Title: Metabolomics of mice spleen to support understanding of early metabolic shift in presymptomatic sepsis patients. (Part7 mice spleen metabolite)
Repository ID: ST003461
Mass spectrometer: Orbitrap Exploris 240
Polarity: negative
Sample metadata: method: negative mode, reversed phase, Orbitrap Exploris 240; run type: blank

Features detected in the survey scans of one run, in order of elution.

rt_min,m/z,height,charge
0.89,89.941,2.2e4,-
0.90,275.919,7.4e4,-
0.90,210.879,6.5e4,-
0.90,295.882,3.1e4,-
0.90,259.816,2.4e4,-
0.91,252.916,9.0e4,-
0.91,197.808,7.9e4,-
0.91,303.913,7.2e4,-
0.91,242.888,6.8e4,-
0.91,87.925,4.4e4,-
0.91,159.894,3.1e4,-
0.91,203.889,2.5e4,-
0.91,115.921,2.2e4,-
0.92,265.890,8.7e4,-
0.92,212.876,2.6e4,-
0.97,96.970,2.5e4,-
0.98,246.965,6.8e4,-
0.98,210.950,4.7e4,-
0.98,274.960,2.7e4,-
1.00,342.825,2.7e4,-
1.00,158.893,2.5e4,-
1.01,248.904,9.2e4,-
1.01,169.907,8.7e4,-
1.01,365.884,8.1e4,-
1.01,220.909,7.7e4,-
1.01,466.817,7.3e4,-
1.01,161.926,5.0e4,-
1.01,158.908,4.8e4,-
1.01,328.894,4.5e4,-
1.01,288.937,4.5e4,-
1.01,276.896,3.8e4,-
1.01,319.889,3.7e4,-
1.01,181.907,3.6e4,-
1.01,332.796,3.5e4,-
1.01,318.891,3.3e4,-
1.01,193.877,3.2e4,-
1.01,567.772,3.2e4,-
1.01,482.812,3.2e4,-
1.01,334.793,2.7e4,-
1.01,191.936,2.5e4,-
